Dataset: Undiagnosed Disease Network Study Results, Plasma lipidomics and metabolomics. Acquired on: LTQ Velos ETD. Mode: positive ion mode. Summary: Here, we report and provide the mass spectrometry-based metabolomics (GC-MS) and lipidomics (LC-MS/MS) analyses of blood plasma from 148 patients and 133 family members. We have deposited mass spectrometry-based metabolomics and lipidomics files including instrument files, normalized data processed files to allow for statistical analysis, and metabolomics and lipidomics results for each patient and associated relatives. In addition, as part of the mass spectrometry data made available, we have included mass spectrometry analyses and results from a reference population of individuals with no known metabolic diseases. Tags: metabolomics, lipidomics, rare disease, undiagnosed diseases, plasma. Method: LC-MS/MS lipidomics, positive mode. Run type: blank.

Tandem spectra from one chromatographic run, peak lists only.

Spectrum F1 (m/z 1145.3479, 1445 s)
Peak m/z | abundance
--- | ---
445.2250 | 1.000
371.1830 | 0.958
355.1943 | 0.901
446.1447 | 0.893
341.1436 | 0.848
430.1780 | 0.595
1057.0609 | 0.589
372.2759 | 0.485
356.1642 | 0.443
429.1833 | 0.375

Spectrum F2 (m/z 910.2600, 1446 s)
Peak m/z | abundance
--- | ---
357.0686 | 1.000
221.0848 | 0.851
149.0453 | 0.781
343.0166 | 0.753
355.0710 | 0.747
361.0273 | 0.691
356.0718 | 0.590
359.0311 | 0.576
342.0186 | 0.506
225.0436 | 0.492

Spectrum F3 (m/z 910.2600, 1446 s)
Peak m/z | abundance
--- | ---
431.1172 | 1.000
430.1029 | 0.492
432.1027 | 0.478
357.1158 | 0.437
429.1190 | 0.423
433.1132 | 0.347
355.1176 | 0.284
356.0671 | 0.251
358.0998 | 0.193
343.0552 | 0.174

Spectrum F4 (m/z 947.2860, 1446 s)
Peak m/z | abundance
--- | ---
902.6788 | 1.000
920.8712 | 0.736
813.1099 | 0.615
646.2763 | 0.611
928.9296 | 0.588
743.4921 | 0.585
684.6232 | 0.449
730.7456 | 0.437
841.9634 | 0.426
909.5427 | 0.403

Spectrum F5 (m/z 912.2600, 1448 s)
Peak m/z | abundance
--- | ---
431.0905 | 1.000
432.0990 | 0.812
433.1169 | 0.748
357.0843 | 0.553
430.1186 | 0.426
358.0974 | 0.342
434.0880 | 0.317
359.0749 | 0.302
356.0798 | 0.245
429.1178 | 0.221

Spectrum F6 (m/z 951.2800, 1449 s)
Peak m/z | abundance
--- | ---
863.0073 | 1.000
933.8933 | 0.793
864.3563 | 0.705
893.8883 | 0.586
541.3204 | 0.519
890.6033 | 0.516
780.7391 | 0.484
935.4291 | 0.464
350.6890 | 0.347
689.4421 | 0.299

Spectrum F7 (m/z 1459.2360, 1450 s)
Peak m/z | abundance
--- | ---
1336.0660 | 1.000
1322.2024 | 0.244
1410.2827 | 0.198
1248.1387 | 0.189
1352.3085 | 0.137
1424.2761 | 0.127
1409.6344 | 0.120
1234.1427 | 0.112
1247.2515 | 0.083
1351.6624 | 0.080

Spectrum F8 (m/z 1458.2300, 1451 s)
Peak m/z | abundance
--- | ---
1335.0648 | 1.000
1409.0723 | 0.341
1321.1293 | 0.322
1247.1321 | 0.260
1351.0012 | 0.234
1233.0338 | 0.142
1423.0675 | 0.133
1261.0787 | 0.086
1425.1925 | 0.084
1159.1456 | 0.053

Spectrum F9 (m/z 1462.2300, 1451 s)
Peak m/z | abundance
--- | ---
1413.4377 | 1.000
1429.2770 | 0.754
1325.2552 | 0.675
1339.4067 | 0.539
1251.3169 | 0.364
1338.6099 | 0.358
1355.2657 | 0.335
1324.6327 | 0.325
1412.6866 | 0.270
1427.5365 | 0.259

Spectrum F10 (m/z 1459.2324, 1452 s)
Peak m/z | abundance
--- | ---
1412.1241 | 1.000
1338.3774 | 0.445
1324.4290 | 0.287
1428.2568 | 0.273
1337.6797 | 0.264
1426.5458 | 0.235
1409.6737 | 0.222
1443.2711 | 0.186
1354.1571 | 0.165
1264.2075 | 0.157

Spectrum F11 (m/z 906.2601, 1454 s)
Peak m/z | abundance
--- | ---
355.0710 | 1.000
341.0187 | 0.725
221.0850 | 0.679
359.0293 | 0.660
149.0453 | 0.472
281.0518 | 0.467
299.0625 | 0.393
225.0435 | 0.387
429.0898 | 0.333
285.0104 | 0.258

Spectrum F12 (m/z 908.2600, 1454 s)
Peak m/z | abundance
--- | ---
221.0851 | 1.000
355.0711 | 0.935
341.0184 | 0.696
149.0453 | 0.696
281.0518 | 0.650
359.0293 | 0.614
225.0435 | 0.603
357.0685 | 0.589
356.0717 | 0.447
343.0166 | 0.441

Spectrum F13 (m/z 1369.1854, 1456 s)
Peak m/z | abundance
--- | ---
1336.1382 | 1.000
1248.1807 | 0.176
1352.0746 | 0.118
1247.2749 | 0.028
1174.1410 | 0.024
1160.2434 | 0.024

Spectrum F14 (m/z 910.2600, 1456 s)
Peak m/z | abundance
--- | ---
357.0691 | 1.000
221.0850 | 0.905
149.0453 | 0.867
343.0166 | 0.741
225.0436 | 0.723
355.0713 | 0.697
341.0194 | 0.616
361.0264 | 0.610
356.0709 | 0.594
359.0312 | 0.536

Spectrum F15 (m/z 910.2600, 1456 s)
Peak m/z | abundance
--- | ---
431.0900 | 1.000
432.0939 | 0.522
430.0775 | 0.475
429.1303 | 0.400
357.0770 | 0.374
433.0905 | 0.346
355.0801 | 0.254
356.1563 | 0.230
358.0501 | 0.164
343.1375 | 0.149

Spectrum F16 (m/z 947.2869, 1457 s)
Peak m/z | abundance
--- | ---
920.1455 | 1.000
939.0405 | 0.925
934.9767 | 0.901
911.8393 | 0.885
929.8666 | 0.772
930.8126 | 0.768
922.8093 | 0.754
928.9215 | 0.730
888.7183 | 0.589
817.5854 | 0.506

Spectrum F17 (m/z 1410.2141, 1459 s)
Peak m/z | abundance
--- | ---
1323.1583 | 1.000
1249.2849 | 0.420
1235.0920 | 0.416
1322.2566 | 0.201
1248.5449 | 0.168
1395.2731 | 0.136
1379.4629 | 0.111
1101.3739 | 0.081
1393.9128 | 0.058
1234.1744 | 0.057

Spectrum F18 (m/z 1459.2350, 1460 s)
Peak m/z | abundance
--- | ---
1425.1298 | 1.000
1336.6971 | 0.848
1337.3923 | 0.835
1249.2362 | 0.585
1411.4401 | 0.567
1410.4358 | 0.332
1159.1398 | 0.323
1322.0447 | 0.307
1235.2343 | 0.306
1234.4270 | 0.218

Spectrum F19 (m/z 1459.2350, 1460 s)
Peak m/z | abundance
--- | ---
1336.1779 | 1.000
1410.0361 | 0.410
1322.1041 | 0.402
1352.0424 | 0.272
1248.1863 | 0.231
1424.2717 | 0.221
1234.1541 | 0.146
1335.0261 | 0.143
1426.3126 | 0.104
1247.4426 | 0.087

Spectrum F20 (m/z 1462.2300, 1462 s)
Peak m/z | abundance
--- | ---
1325.0731 | 1.000
1427.2684 | 0.938
1339.1697 | 0.917
1413.3671 | 0.624
1338.1462 | 0.579
1412.5701 | 0.469
1251.1163 | 0.408
1324.0339 | 0.244
1237.1311 | 0.243
1429.2090 | 0.240

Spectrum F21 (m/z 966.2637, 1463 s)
Peak m/z | abundance
--- | ---
281.0518 | 1.000
221.0851 | 0.908
149.0453 | 0.897
341.0189 | 0.896
299.0626 | 0.885
355.0711 | 0.843
359.0294 | 0.761
225.0436 | 0.619
356.0715 | 0.437
415.0380 | 0.415

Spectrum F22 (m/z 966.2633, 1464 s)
Peak m/z | abundance
--- | ---
281.0520 | 1.000
341.0191 | 0.950
355.0713 | 0.917
221.0852 | 0.834
299.0627 | 0.823
359.0296 | 0.786
149.0454 | 0.726
225.0438 | 0.545
415.0378 | 0.457
285.0106 | 0.352

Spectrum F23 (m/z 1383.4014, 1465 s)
Peak m/z | abundance
--- | ---
1335.3500 | 1.000
429.2191 | 0.456
1334.3312 | 0.378
1349.4302 | 0.285
504.1524 | 0.232
355.1252 | 0.230
356.1624 | 0.222
430.2305 | 0.175
341.1200 | 0.163
503.1127 | 0.133

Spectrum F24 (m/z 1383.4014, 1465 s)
Peak m/z | abundance
--- | ---
1334.4054 | 1.000
429.0739 | 0.697
1333.6169 | 0.611
355.1651 | 0.417
1332.6002 | 0.405
1295.1732 | 0.401
1348.4331 | 0.341
342.0314 | 0.179
430.1218 | 0.160
503.2545 | 0.156

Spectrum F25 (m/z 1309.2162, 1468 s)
Peak m/z | abundance
--- | ---
1277.1632 | 1.000
1189.2112 | 0.264
1293.3245 | 0.162
1276.1704 | 0.104
1101.1057 | 0.055
1115.2267 | 0.047
1292.4771 | 0.040
1188.0466 | 0.033
1027.2429 | 0.023
1278.0631 | 0.023

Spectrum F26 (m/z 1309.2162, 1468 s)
Peak m/z | abundance
--- | ---
1276.1976 | 1.000
1188.2629 | 0.250
1292.2720 | 0.191
1187.4995 | 0.087
1274.9526 | 0.078
1100.2660 | 0.072
1114.3375 | 0.070
1291.5555 | 0.045
1276.9873 | 0.021

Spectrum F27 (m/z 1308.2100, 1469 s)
Peak m/z | abundance
--- | ---
1275.2432 | 1.000
1187.1710 | 0.328
1291.3933 | 0.183
1099.1587 | 0.094
1113.1807 | 0.063
1273.8643 | 0.042
1290.7694 | 0.029
1025.1737 | 0.022
1201.2181 | 0.021

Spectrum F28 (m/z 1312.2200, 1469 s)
Peak m/z | abundance
--- | ---
1279.2853 | 1.000
1191.2195 | 0.353
1278.5195 | 0.268
1295.3856 | 0.219
1190.3701 | 0.097
1103.2322 | 0.077
1117.2745 | 0.073
1294.6075 | 0.068
1102.2581 | 0.034
1189.4629 | 0.029

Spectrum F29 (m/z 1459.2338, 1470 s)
Peak m/z | abundance
--- | ---
1425.2209 | 1.000
1323.3079 | 0.972
1235.0244 | 0.633
1411.2760 | 0.577
1322.3369 | 0.575
1352.9595 | 0.451
1337.2217 | 0.396
1147.1155 | 0.209
1414.9216 | 0.195
1336.4818 | 0.167

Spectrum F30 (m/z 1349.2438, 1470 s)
Peak m/z | abundance
--- | ---
1262.0837 | 1.000
1331.8885 | 0.668
1174.0706 | 0.461
1332.5199 | 0.342
429.2043 | 0.323
1173.1758 | 0.253
1310.0072 | 0.231
1131.7086 | 0.193
836.2169 | 0.187
1298.9357 | 0.169

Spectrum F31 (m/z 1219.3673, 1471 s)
Peak m/z | abundance
--- | ---
371.1097 | 1.000
355.0736 | 0.953
445.1508 | 0.789
429.0986 | 0.689
341.0481 | 0.551
447.1605 | 0.512
357.1420 | 0.389
372.2834 | 0.339
373.1500 | 0.326
446.0414 | 0.313

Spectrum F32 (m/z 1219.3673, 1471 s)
Peak m/z | abundance
--- | ---
371.1642 | 1.000
355.1018 | 0.998
445.0822 | 0.733
429.0996 | 0.676
446.2334 | 0.492
372.1164 | 0.357
356.0057 | 0.357
341.0496 | 0.344
430.1311 | 0.316
325.0713 | 0.225

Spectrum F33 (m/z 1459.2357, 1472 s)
Peak m/z | abundance
--- | ---
1336.2107 | 1.000
1352.1611 | 0.456
1335.5369 | 0.414
1424.2032 | 0.377
1322.2054 | 0.358
1248.1782 | 0.294
1410.0465 | 0.293
1351.4015 | 0.145
1234.1493 | 0.111
1423.3569 | 0.109

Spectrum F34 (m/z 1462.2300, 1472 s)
Peak m/z | abundance
--- | ---
1339.0063 | 1.000
1251.0342 | 0.801
1413.2039 | 0.683
1324.8680 | 0.653
1236.9894 | 0.624
1427.1962 | 0.555
1429.2422 | 0.542
1323.8987 | 0.451
1162.8009 | 0.424
1236.0594 | 0.304

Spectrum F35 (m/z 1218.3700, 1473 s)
Peak m/z | abundance
--- | ---
371.1148 | 1.000
355.0184 | 0.990
429.1093 | 0.919
445.1489 | 0.850
341.1082 | 0.529
519.1598 | 0.448
324.9633 | 0.274
503.1368 | 0.227
281.0983 | 0.169
1133.0974 | 0.162

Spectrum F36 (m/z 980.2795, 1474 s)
Peak m/z | abundance
--- | ---
281.0517 | 1.000
221.0850 | 0.951
355.0710 | 0.944
341.0188 | 0.878
359.0294 | 0.811
299.0625 | 0.806
149.0452 | 0.784
225.0436 | 0.572
415.0378 | 0.482
239.0956 | 0.341

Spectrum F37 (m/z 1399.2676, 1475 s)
Peak m/z | abundance
--- | ---
1277.3020 | 1.000
1276.6460 | 0.451
1293.2854 | 0.430
1189.2246 | 0.288
1351.2795 | 0.231
1263.2736 | 0.172
1292.6080 | 0.161
1175.2708 | 0.149
1101.2465 | 0.103
1365.4102 | 0.102

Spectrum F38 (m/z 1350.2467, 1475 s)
Peak m/z | abundance
--- | ---
1264.0187 | 1.000
355.0500 | 0.411
1334.1244 | 0.365
1335.6705 | 0.303
1319.6073 | 0.266
315.9314 | 0.238
1116.5322 | 0.222
891.9559 | 0.210
429.1624 | 0.210
1025.7716 | 0.183

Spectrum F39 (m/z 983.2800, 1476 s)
Peak m/z | abundance
--- | ---
149.0452 | 1.000
221.0849 | 0.947
281.0516 | 0.798
299.0623 | 0.635
341.0187 | 0.626
355.0710 | 0.620
225.0435 | 0.600
356.0716 | 0.506
342.0188 | 0.498
359.0295 | 0.488

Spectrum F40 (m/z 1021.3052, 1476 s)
Peak m/z | abundance
--- | ---
976.8927 | 1.000
700.6867 | 0.770
1007.6710 | 0.597
961.7089 | 0.594
1003.5406 | 0.572
1004.8657 | 0.571
663.9158 | 0.568
914.6842 | 0.485
992.8854 | 0.435
960.9399 | 0.417

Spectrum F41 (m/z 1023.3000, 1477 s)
Peak m/z | abundance
--- | ---
992.7748 | 1.000
995.7583 | 0.450
893.5098 | 0.414
445.3161 | 0.379
491.4653 | 0.375
777.8641 | 0.344
617.4388 | 0.311
502.9865 | 0.310
964.4684 | 0.286
562.1815 | 0.246

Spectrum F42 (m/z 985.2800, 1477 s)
Peak m/z | abundance
--- | ---
431.1264 | 1.000
432.1296 | 0.907
506.1820 | 0.791
505.1586 | 0.775
283.0463 | 0.637
430.1462 | 0.592
281.0666 | 0.488
507.1404 | 0.477
357.1013 | 0.450
433.1067 | 0.417

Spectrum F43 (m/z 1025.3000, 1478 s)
Peak m/z | abundance
--- | ---
1007.1649 | 1.000
937.1345 | 0.885
997.7262 | 0.520
1010.4375 | 0.454
1011.9503 | 0.428
1008.2572 | 0.424
965.7296 | 0.417
804.2045 | 0.366
876.3859 | 0.365
682.5396 | 0.337

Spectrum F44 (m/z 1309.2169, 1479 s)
Peak m/z | abundance
--- | ---
1277.2415 | 1.000
1293.1859 | 0.591
1189.2042 | 0.587
1188.2412 | 0.103
1101.2410 | 0.102
1276.1552 | 0.098
1203.2263 | 0.080
1115.3075 | 0.079
1222.0895 | 0.053
1291.9879 | 0.051

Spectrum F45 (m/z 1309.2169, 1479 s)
Peak m/z | abundance
--- | ---
1276.3738 | 1.000
1292.2421 | 0.781
1188.3268 | 0.544
1187.6700 | 0.276
1275.5756 | 0.253
1291.1842 | 0.168
1114.2661 | 0.158
1100.1349 | 0.151
1221.1328 | 0.048
1201.6921 | 0.038

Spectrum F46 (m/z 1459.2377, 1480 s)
Peak m/z | abundance
--- | ---
1426.4950 | 1.000
1324.2720 | 0.673
1338.5310 | 0.557
1250.2686 | 0.557
1354.3521 | 0.515
1323.3763 | 0.513
1427.5441 | 0.492
1337.7908 | 0.379
1397.9716 | 0.379
1322.6238 | 0.368

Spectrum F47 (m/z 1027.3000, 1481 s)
Peak m/z | abundance
--- | ---
149.0452 | 1.000
221.0843 | 0.921
225.0442 | 0.894
299.0632 | 0.823
341.0192 | 0.747
281.0518 | 0.664
355.0697 | 0.588
285.0114 | 0.519
360.0314 | 0.479
282.0513 | 0.402

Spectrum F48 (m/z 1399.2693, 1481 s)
Peak m/z | abundance
--- | ---
1276.3047 | 1.000
1364.1926 | 0.318
1188.2413 | 0.302
1292.2494 | 0.300
1275.6204 | 0.270
1350.2141 | 0.247
1262.3296 | 0.217
1261.6774 | 0.114
1174.1892 | 0.107
1366.2097 | 0.105

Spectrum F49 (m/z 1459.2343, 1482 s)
Peak m/z | abundance
--- | ---
1337.1294 | 1.000
1425.4865 | 0.506
1353.3702 | 0.397
1323.4673 | 0.340
1411.2140 | 0.261
1164.4917 | 0.236
1372.2051 | 0.218
1443.4390 | 0.218
1427.2765 | 0.152
1248.6984 | 0.141

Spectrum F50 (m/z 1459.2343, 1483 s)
Peak m/z | abundance
--- | ---
1336.1691 | 1.000
1424.3582 | 0.373
1352.2217 | 0.251
1410.0953 | 0.238
1248.1453 | 0.230
1262.1359 | 0.204
1423.7148 | 0.204
1322.2068 | 0.200
1335.0997 | 0.141
1442.2389 | 0.125

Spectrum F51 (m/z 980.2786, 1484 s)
Peak m/z | abundance
--- | ---
281.0519 | 1.000
355.0711 | 0.965
221.0851 | 0.957
341.0187 | 0.956
299.0627 | 0.862
149.0452 | 0.857
359.0293 | 0.820
225.0436 | 0.625
415.0377 | 0.487
285.0104 | 0.344

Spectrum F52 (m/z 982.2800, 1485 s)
Peak m/z | abundance
--- | ---
221.0850 | 1.000
149.0452 | 0.938
281.0518 | 0.898
299.0627 | 0.750
341.0189 | 0.671
359.0295 | 0.656
355.0709 | 0.647
225.0435 | 0.622
239.0961 | 0.338
357.0670 | 0.310

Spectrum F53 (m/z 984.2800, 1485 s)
Peak m/z | abundance
--- | ---
431.0725 | 1.000
505.1832 | 0.676
430.0401 | 0.535
281.0298 | 0.517
429.0699 | 0.504
283.1490 | 0.483
504.1538 | 0.473
506.1683 | 0.468
432.1046 | 0.409
967.1702 | 0.381

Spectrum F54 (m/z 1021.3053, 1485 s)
Peak m/z | abundance
--- | ---
863.8584 | 1.000
992.9480 | 0.910
1004.9189 | 0.816
1000.2206 | 0.407
978.8059 | 0.270
904.5551 | 0.262
907.5374 | 0.258
994.7776 | 0.241
427.0853 | 0.212
1006.0601 | 0.188

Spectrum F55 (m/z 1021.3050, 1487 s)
Peak m/z | abundance
--- | ---
963.3099 | 1.000
995.6943 | 0.845
765.7023 | 0.579
936.5213 | 0.495
799.2737 | 0.477
619.5730 | 0.475
734.9436 | 0.474
988.5416 | 0.444
977.0159 | 0.443
1003.8205 | 0.433

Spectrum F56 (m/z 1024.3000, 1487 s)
Peak m/z | abundance
--- | ---
1006.1712 | 1.000
1007.1839 | 0.521
976.6539 | 0.340
980.9065 | 0.304
1010.9625 | 0.239
978.8074 | 0.232
281.1726 | 0.230
569.5726 | 0.227
838.4263 | 0.205
803.3466 | 0.202

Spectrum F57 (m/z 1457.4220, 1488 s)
Peak m/z | abundance
--- | ---
1335.1727 | 1.000
1409.3479 | 0.697
1350.9987 | 0.368
429.1945 | 0.321
355.1222 | 0.310
1423.1790 | 0.248
1408.5138 | 0.229
1247.1960 | 0.184
1441.5092 | 0.159
1321.4110 | 0.151

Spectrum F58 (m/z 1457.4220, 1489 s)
Peak m/z | abundance
--- | ---
1408.0959 | 1.000
429.0269 | 0.399
503.2346 | 0.393
355.1510 | 0.297
1422.5742 | 0.217
1406.6898 | 0.201
504.2870 | 0.187
341.1124 | 0.153
356.0081 | 0.144
430.1553 | 0.135

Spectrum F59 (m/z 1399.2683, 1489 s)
Peak m/z | abundance
--- | ---
1278.2357 | 1.000
1294.1998 | 0.323
1190.1995 | 0.279
1277.2571 | 0.216
1352.2501 | 0.191
1366.2753 | 0.139
1264.2506 | 0.119
1293.1890 | 0.085
1276.1709 | 0.074
1176.2264 | 0.073

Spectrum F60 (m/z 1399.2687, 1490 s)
Peak m/z | abundance
--- | ---
1277.0598 | 1.000
1189.2380 | 0.207
1292.5710 | 0.189
1365.1008 | 0.180
1293.2590 | 0.173
1263.1426 | 0.146
1351.2188 | 0.106
1275.7122 | 0.090
1367.0576 | 0.088
1188.2296 | 0.075

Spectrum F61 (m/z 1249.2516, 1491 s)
Peak m/z | abundance
--- | ---
1217.2062 | 1.000
1129.2452 | 0.319
1233.1616 | 0.294
1143.2543 | 0.105
1128.4711 | 0.100
1041.2793 | 0.094
1055.2100 | 0.073
1215.9681 | 0.046
967.2423 | 0.040
1201.5178 | 0.035

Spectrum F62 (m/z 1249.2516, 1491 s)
Peak m/z | abundance
--- | ---
1216.1028 | 1.000
1128.2025 | 0.328
1232.3008 | 0.170
1142.1697 | 0.111
1040.1365 | 0.090
1231.6649 | 0.089
1054.2687 | 0.087
1200.3202 | 0.063
1127.3348 | 0.063
1160.9951 | 0.048

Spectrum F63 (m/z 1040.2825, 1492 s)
Peak m/z | abundance
--- | ---
355.0711 | 1.000
281.0518 | 0.858
221.0851 | 0.831
149.0454 | 0.717
299.0628 | 0.697
225.0436 | 0.607
341.0187 | 0.558
359.0295 | 0.540
356.0717 | 0.532
285.0102 | 0.397

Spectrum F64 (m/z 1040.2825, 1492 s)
Peak m/z | abundance
--- | ---
355.0711 | 1.000
281.0518 | 0.728
221.0850 | 0.711
299.0626 | 0.637
149.0453 | 0.564
341.0190 | 0.523
359.0294 | 0.478
225.0437 | 0.440
285.0103 | 0.351
415.0378 | 0.303

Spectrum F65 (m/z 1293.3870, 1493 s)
Peak m/z | abundance
--- | ---
445.1700 | 1.000
355.1010 | 0.909
429.2039 | 0.671
371.0954 | 0.613
341.0905 | 0.488
357.1431 | 0.343
356.0384 | 0.306
447.2558 | 0.298
325.1037 | 0.288
372.1054 | 0.282

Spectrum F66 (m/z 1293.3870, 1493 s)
Peak m/z | abundance
--- | ---
371.1266 | 1.000
355.0386 | 0.985
445.1282 | 0.844
429.0274 | 0.725
356.1084 | 0.464
446.1285 | 0.410
340.9586 | 0.407
430.0533 | 0.387
372.1364 | 0.352
341.9318 | 0.254

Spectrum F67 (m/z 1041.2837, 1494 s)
Peak m/z | abundance
--- | ---
221.0849 | 1.000
355.0711 | 0.880
149.0452 | 0.789
281.0521 | 0.714
356.0717 | 0.617
225.0434 | 0.486
299.0626 | 0.478
341.0189 | 0.468
359.0284 | 0.403
357.0689 | 0.387

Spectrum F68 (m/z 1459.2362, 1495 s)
Peak m/z | abundance
--- | ---
1372.0012 | 1.000
1411.9099 | 0.519
1373.0129 | 0.438
1401.9557 | 0.284
1442.2761 | 0.227
1058.1198 | 0.223
1297.9363 | 0.193
1178.5380 | 0.173
1424.5703 | 0.170
1432.5438 | 0.136

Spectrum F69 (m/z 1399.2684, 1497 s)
Peak m/z | abundance
--- | ---
1276.1248 | 1.000
1275.1824 | 0.346
1292.2330 | 0.302
1188.1426 | 0.243
1364.1824 | 0.202
1350.2628 | 0.138
1310.9485 | 0.096
1381.9874 | 0.091
1262.1357 | 0.090
1100.0879 | 0.086

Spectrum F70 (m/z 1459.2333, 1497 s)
Peak m/z | abundance
--- | ---
1336.1843 | 1.000
1370.9299 | 0.333
1352.3063 | 0.325
1335.3794 | 0.251
1424.2281 | 0.227
1248.2454 | 0.224
1262.2457 | 0.212
1351.6147 | 0.178
1350.3794 | 0.136
1322.2294 | 0.107

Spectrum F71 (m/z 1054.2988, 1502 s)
Peak m/z | abundance
--- | ---
355.0710 | 1.000
221.0849 | 0.763
281.0517 | 0.755
299.0625 | 0.590
149.0452 | 0.558
341.0186 | 0.491
359.0293 | 0.475
225.0436 | 0.454
285.0102 | 0.357
415.0377 | 0.330

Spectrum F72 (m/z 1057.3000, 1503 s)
Peak m/z | abundance
--- | ---
221.0850 | 1.000
149.0453 | 0.933
355.0710 | 0.907
299.0625 | 0.828
281.0517 | 0.710
225.0436 | 0.702
356.0713 | 0.646
357.0688 | 0.502
341.0181 | 0.432
282.0525 | 0.380

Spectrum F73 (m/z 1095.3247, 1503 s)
Peak m/z | abundance
--- | ---
429.3514 | 1.000
1082.7551 | 0.923
1079.1263 | 0.866
1060.8253 | 0.841
1044.7906 | 0.567
1067.0813 | 0.385
1086.0404 | 0.383
1079.9723 | 0.374
1050.8473 | 0.354
1052.2709 | 0.352

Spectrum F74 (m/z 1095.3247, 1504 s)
Peak m/z | abundance
--- | ---
1072.7129 | 1.000
966.0267 | 0.932
1059.7775 | 0.890
925.4753 | 0.646
1068.7268 | 0.623
1047.9250 | 0.622
1048.9409 | 0.592
1070.6428 | 0.569
864.0906 | 0.537
952.9048 | 0.531

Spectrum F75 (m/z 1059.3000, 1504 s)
Peak m/z | abundance
--- | ---
149.0453 | 1.000
221.0849 | 0.991
357.0688 | 0.767
281.0518 | 0.630
225.0436 | 0.612
356.0716 | 0.593
299.0625 | 0.545
355.0710 | 0.545
223.0815 | 0.484
283.0490 | 0.471

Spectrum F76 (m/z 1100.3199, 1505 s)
Peak m/z | abundance
--- | ---
355.2456 | 1.000
281.2122 | 0.544
1081.4066 | 0.502
1087.8333 | 0.490
1049.7070 | 0.449
1084.3937 | 0.406
325.1606 | 0.381
429.1082 | 0.353
341.0959 | 0.330
1039.9175 | 0.304

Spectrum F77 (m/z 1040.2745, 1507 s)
Peak m/z | abundance
--- | ---
981.8837 | 1.000
997.8097 | 0.861
1023.9512 | 0.844
1022.9647 | 0.742
1008.6833 | 0.655
1005.9128 | 0.648
1005.1730 | 0.568
953.1256 | 0.530
998.9358 | 0.465
1026.6307 | 0.433

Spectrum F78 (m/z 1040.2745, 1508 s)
Peak m/z | abundance
--- | ---
1022.0477 | 1.000
1022.9996 | 0.505
952.0889 | 0.487
986.8407 | 0.394
1026.7162 | 0.377
981.7416 | 0.367
1024.6388 | 0.337
995.6597 | 0.316
939.3539 | 0.296
1013.3474 | 0.293

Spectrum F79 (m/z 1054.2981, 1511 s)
Peak m/z | abundance
--- | ---
355.0710 | 1.000
221.0849 | 0.842
149.0452 | 0.771
281.0517 | 0.713
299.0625 | 0.676
341.0192 | 0.605
225.0431 | 0.525
359.0294 | 0.510
356.0717 | 0.472
239.0952 | 0.386

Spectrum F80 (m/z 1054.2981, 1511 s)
Peak m/z | abundance
--- | ---
355.0710 | 1.000
221.0850 | 0.792
281.0518 | 0.754
299.0625 | 0.618
149.0453 | 0.597
341.0188 | 0.559
359.0292 | 0.505
225.0437 | 0.482
285.0102 | 0.376
415.0381 | 0.349

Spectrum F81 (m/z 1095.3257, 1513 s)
Peak m/z | abundance
--- | ---
1075.2472 | 1.000
1077.8389 | 0.909
1057.7375 | 0.833
1076.7524 | 0.623
709.7451 | 0.447
1044.7129 | 0.427
1080.0316 | 0.418
1058.6783 | 0.404
843.5099 | 0.386
1085.1400 | 0.369

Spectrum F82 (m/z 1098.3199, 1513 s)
Peak m/z | abundance
--- | ---
1080.4791 | 1.000
1011.5624 | 0.945
1074.9265 | 0.910
355.1658 | 0.594
1082.5134 | 0.516
1081.2915 | 0.458
1038.0405 | 0.429
1061.7572 | 0.420
1078.0953 | 0.393
1088.4817 | 0.328

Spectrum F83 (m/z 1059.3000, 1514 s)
Peak m/z | abundance
--- | ---
221.0852 | 1.000
149.0452 | 0.867
281.0522 | 0.701
225.0436 | 0.698
357.0684 | 0.695
299.0626 | 0.583
223.0821 | 0.565
356.0719 | 0.554
355.0717 | 0.553
283.0497 | 0.530

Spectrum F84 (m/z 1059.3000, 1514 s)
Peak m/z | abundance
--- | ---
357.0966 | 1.000
355.1046 | 0.711
356.1147 | 0.710
358.0541 | 0.662
431.1130 | 0.522
432.1627 | 0.429
505.1204 | 0.380
283.0482 | 0.368
506.1124 | 0.367
430.1062 | 0.310

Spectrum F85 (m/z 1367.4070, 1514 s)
Peak m/z | abundance
--- | ---
429.0898 | 1.000
355.1048 | 0.996
445.1248 | 0.819
371.1022 | 0.815
446.2039 | 0.730
341.0576 | 0.476
431.1104 | 0.474
447.0789 | 0.435
503.2074 | 0.411
430.0910 | 0.399

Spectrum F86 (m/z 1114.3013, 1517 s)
Peak m/z | abundance
--- | ---
355.0712 | 1.000
221.0850 | 0.934
281.0519 | 0.918
149.0454 | 0.808
341.0188 | 0.767
225.0437 | 0.734
359.0292 | 0.690
299.0623 | 0.638
285.0104 | 0.458
356.0717 | 0.433

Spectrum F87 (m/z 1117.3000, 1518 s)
Peak m/z | abundance
--- | ---
221.0853 | 1.000
149.0451 | 0.868
281.0518 | 0.816
299.0623 | 0.709
225.0438 | 0.679
355.0710 | 0.656
341.0185 | 0.620
359.0297 | 0.590
356.0719 | 0.562
342.0190 | 0.406

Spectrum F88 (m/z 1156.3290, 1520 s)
Peak m/z | abundance
--- | ---
1139.0649 | 1.000
1097.0914 | 0.982
1139.7856 | 0.964
1103.7479 | 0.589
1099.5720 | 0.445
1112.7281 | 0.380
1121.1826 | 0.378
1104.7765 | 0.365
1127.6455 | 0.320
852.4440 | 0.317

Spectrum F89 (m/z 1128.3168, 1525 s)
Peak m/z | abundance
--- | ---
221.0850 | 1.000
355.0711 | 0.896
281.0518 | 0.811
149.0453 | 0.775
341.0189 | 0.750
225.0437 | 0.745
359.0294 | 0.744
299.0625 | 0.693
285.0103 | 0.485
356.0717 | 0.390

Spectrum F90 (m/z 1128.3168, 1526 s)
Peak m/z | abundance
--- | ---
355.0710 | 1.000
221.0850 | 0.953
341.0189 | 0.796
281.0518 | 0.791
359.0295 | 0.708
225.0437 | 0.694
149.0454 | 0.692
299.0627 | 0.673
285.0104 | 0.490
239.0956 | 0.344

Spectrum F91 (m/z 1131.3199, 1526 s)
Peak m/z | abundance
--- | ---
221.0849 | 1.000
149.0452 | 0.899
281.0515 | 0.717
355.0708 | 0.694
225.0434 | 0.646
299.0624 | 0.566
341.0185 | 0.560
359.0292 | 0.540
356.0714 | 0.483
285.0103 | 0.413

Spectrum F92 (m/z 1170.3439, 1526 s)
Peak m/z | abundance
--- | ---
1133.9355 | 1.000
1117.5769 | 0.889
1145.8137 | 0.572
1140.7993 | 0.560
1153.0161 | 0.506
891.1596 | 0.487
1153.8474 | 0.480
1142.8683 | 0.470
1039.9775 | 0.406
833.5352 | 0.393

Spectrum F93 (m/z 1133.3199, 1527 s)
Peak m/z | abundance
--- | ---
149.0452 | 1.000
221.0850 | 0.969
357.0690 | 0.667
225.0435 | 0.642
281.0518 | 0.611
355.0712 | 0.591
299.0626 | 0.496
356.0715 | 0.493
223.0813 | 0.437
283.0491 | 0.428

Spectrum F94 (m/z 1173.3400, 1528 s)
Peak m/z | abundance
--- | ---
1144.6174 | 1.000
1126.6024 | 0.799
822.0225 | 0.591
1142.8535 | 0.580
1152.7701 | 0.557
1011.1515 | 0.518
1159.7064 | 0.509
1114.6512 | 0.506
1083.0382 | 0.501
1135.7102 | 0.417

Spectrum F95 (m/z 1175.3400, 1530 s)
Peak m/z | abundance
--- | ---
1154.7975 | 1.000
355.0843 | 0.986
1143.7684 | 0.872
1086.9221 | 0.719
1142.7340 | 0.610
282.1241 | 0.578
281.0133 | 0.567
429.0545 | 0.535
816.9016 | 0.513
1157.5905 | 0.457

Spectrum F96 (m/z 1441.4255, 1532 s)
Peak m/z | abundance
--- | ---
429.1613 | 1.000
445.1553 | 0.990
355.1102 | 0.977
371.1255 | 0.791
1354.1232 | 0.576
356.0275 | 0.548
430.1460 | 0.480
341.0704 | 0.409
431.1718 | 0.371
446.2232 | 0.359

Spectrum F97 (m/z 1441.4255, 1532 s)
Peak m/z | abundance
--- | ---
429.0317 | 1.000
355.1413 | 0.840
445.1156 | 0.624
371.0755 | 0.546
340.9904 | 0.381
446.1621 | 0.362
1352.9956 | 0.353
356.0528 | 0.326
503.1594 | 0.315
430.0865 | 0.258

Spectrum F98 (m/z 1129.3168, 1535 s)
Peak m/z | abundance
--- | ---
221.0848 | 1.000
149.0452 | 0.810
225.0436 | 0.678
355.0708 | 0.671
341.0192 | 0.650
281.0517 | 0.585
299.0626 | 0.568
359.0294 | 0.517
285.0099 | 0.421
239.0960 | 0.326

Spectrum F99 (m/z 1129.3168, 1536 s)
Peak m/z | abundance
--- | ---
221.0851 | 1.000
355.0710 | 0.978
149.0453 | 0.854
225.0437 | 0.771
281.0515 | 0.753
299.0622 | 0.685
359.0294 | 0.664
341.0192 | 0.590
285.0093 | 0.533
239.0955 | 0.489

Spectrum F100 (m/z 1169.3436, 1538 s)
Peak m/z | abundance
--- | ---
1152.4342 | 1.000
1162.7297 | 0.515
1139.9600 | 0.431
1161.4591 | 0.316
1160.5546 | 0.269
1165.7166 | 0.252
1024.9966 | 0.234
1147.5509 | 0.202
1130.2720 | 0.202
1120.7620 | 0.177

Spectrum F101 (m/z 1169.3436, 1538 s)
Peak m/z | abundance
--- | ---
1150.8364 | 1.000
1132.2020 | 0.634
1108.9081 | 0.621
1055.3149 | 0.541
1151.9657 | 0.541
1120.8549 | 0.494
1125.7422 | 0.436
1115.5828 | 0.369
1160.6152 | 0.361
1118.7800 | 0.357

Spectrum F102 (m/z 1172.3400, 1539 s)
Peak m/z | abundance
--- | ---
1126.7325 | 1.000
1136.1747 | 0.776
1153.9132 | 0.686
1157.7147 | 0.607
1154.8976 | 0.595
1114.9691 | 0.489
1130.8024 | 0.455
1125.7374 | 0.412
1132.9424 | 0.390
1164.6804 | 0.385

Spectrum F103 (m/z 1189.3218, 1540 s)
Peak m/z | abundance
--- | ---
429.2067 | 1.000
355.0676 | 0.830
431.1176 | 0.505
430.1669 | 0.475
503.1841 | 0.474
356.0364 | 0.464
280.9613 | 0.370
341.0059 | 0.323
505.1720 | 0.321
357.0833 | 0.229

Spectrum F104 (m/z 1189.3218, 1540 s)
Peak m/z | abundance
--- | ---
429.1071 | 1.000
355.0729 | 0.740
281.1051 | 0.495
430.1412 | 0.474
503.1191 | 0.370
504.1599 | 0.294
356.1497 | 0.260
341.0742 | 0.254
342.0477 | 0.165
282.0943 | 0.135

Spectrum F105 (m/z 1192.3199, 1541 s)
Peak m/z | abundance
--- | ---
431.1579 | 1.000
355.2052 | 0.764
430.1588 | 0.756
429.2068 | 0.698
357.1907 | 0.635
505.1678 | 0.570
356.1257 | 0.473
281.1693 | 0.443
343.0323 | 0.397
432.1812 | 0.372

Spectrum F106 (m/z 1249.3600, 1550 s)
Peak m/z | abundance
--- | ---
1245.7003 | 1.000
489.0176 | 0.984
355.1804 | 0.942
326.9961 | 0.625
1214.7849 | 0.570
1027.1122 | 0.549
1231.1434 | 0.515
344.8389 | 0.478
746.2907 | 0.460
503.0634 | 0.454

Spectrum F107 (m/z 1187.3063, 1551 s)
Peak m/z | abundance
--- | ---
1171.0380 | 1.000
1170.3528 | 0.989
1148.9301 | 0.675
1133.9039 | 0.574
503.2800 | 0.512
1143.7299 | 0.505
1128.0802 | 0.472
1146.5748 | 0.429
1026.1616 | 0.362
1100.3328 | 0.335

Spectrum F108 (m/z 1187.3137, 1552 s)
Peak m/z | abundance
--- | ---
1169.0527 | 1.000
1172.8071 | 0.647
1113.0062 | 0.539
1140.8317 | 0.509
795.5986 | 0.444
1141.6586 | 0.443
1155.1121 | 0.431
1099.0364 | 0.423
1148.1686 | 0.383
1175.5192 | 0.360

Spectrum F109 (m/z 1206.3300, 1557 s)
Peak m/z | abundance
--- | ---
431.1291 | 1.000
430.1528 | 0.685
429.1085 | 0.638
357.0709 | 0.557
355.0845 | 0.539
505.0981 | 0.537
356.0914 | 0.531
281.0303 | 0.482
1189.3488 | 0.465
504.1133 | 0.437

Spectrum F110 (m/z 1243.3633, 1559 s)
Peak m/z | abundance
--- | ---
1226.1425 | 1.000
1226.9128 | 0.544
1206.4639 | 0.442
1224.0559 | 0.388
1189.3977 | 0.376
964.2399 | 0.327
1109.9578 | 0.280
1219.5394 | 0.232
1208.9628 | 0.226
1193.3318 | 0.211

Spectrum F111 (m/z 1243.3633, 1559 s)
Peak m/z | abundance
--- | ---
1225.0614 | 1.000
1226.0742 | 0.800
1190.0914 | 0.216
1197.0326 | 0.209
1204.6327 | 0.189
1171.1738 | 0.175
1216.1405 | 0.172
1221.6211 | 0.154
1202.7704 | 0.152
1184.3291 | 0.144

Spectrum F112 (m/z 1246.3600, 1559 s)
Peak m/z | abundance
--- | ---
1228.4967 | 1.000
1208.7299 | 0.689
1207.7354 | 0.562
1229.3524 | 0.558
1214.7756 | 0.505
1203.8898 | 0.499
1216.4681 | 0.451
1233.8647 | 0.448
1188.8396 | 0.420
1205.6180 | 0.420

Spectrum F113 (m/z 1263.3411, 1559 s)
Peak m/z | abundance
--- | ---
355.0975 | 1.000
429.1072 | 0.824
281.0592 | 0.465
503.2202 | 0.452
430.1320 | 0.413
356.1584 | 0.370
431.1570 | 0.350
341.0916 | 0.348
357.1585 | 0.258
505.1207 | 0.229

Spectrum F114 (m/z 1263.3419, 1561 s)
Peak m/z | abundance
--- | ---
355.0604 | 1.000
429.0959 | 0.764
503.1042 | 0.582
281.0376 | 0.390
356.0420 | 0.356
430.0912 | 0.332
341.0769 | 0.320
504.1552 | 0.243
282.1091 | 0.110
415.1212 | 0.100

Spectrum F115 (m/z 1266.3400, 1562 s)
Peak m/z | abundance
--- | ---
355.0766 | 1.000
431.0530 | 0.903
429.1646 | 0.832
356.0323 | 0.785
357.0938 | 0.681
430.1893 | 0.673
281.0917 | 0.611
505.1349 | 0.606
503.1868 | 0.436
504.0750 | 0.375

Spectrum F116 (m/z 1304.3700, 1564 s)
Peak m/z | abundance
--- | ---
1287.0934 | 1.000
1288.0635 | 0.667
1273.9528 | 0.333
1298.9670 | 0.287
1277.8145 | 0.250
1269.5300 | 0.244
1245.2802 | 0.240
1266.7245 | 0.222
1245.9490 | 0.203
430.1875 | 0.198

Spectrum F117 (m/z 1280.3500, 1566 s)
Peak m/z | abundance
--- | ---
355.0675 | 1.000
431.0959 | 0.831
429.0863 | 0.707
357.0512 | 0.627
356.0444 | 0.591
430.0920 | 0.523
505.1096 | 0.404
281.0536 | 0.389
340.9460 | 0.332
504.1052 | 0.323

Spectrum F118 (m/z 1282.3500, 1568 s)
Peak m/z | abundance
--- | ---
1282.3514 | 1.000
357.0627 | 0.047
431.1039 | 0.043
355.0563 | 0.031
432.0546 | 0.029
505.1481 | 0.028
358.1108 | 0.026
356.0822 | 0.026
429.1014 | 0.025
430.0948 | 0.025
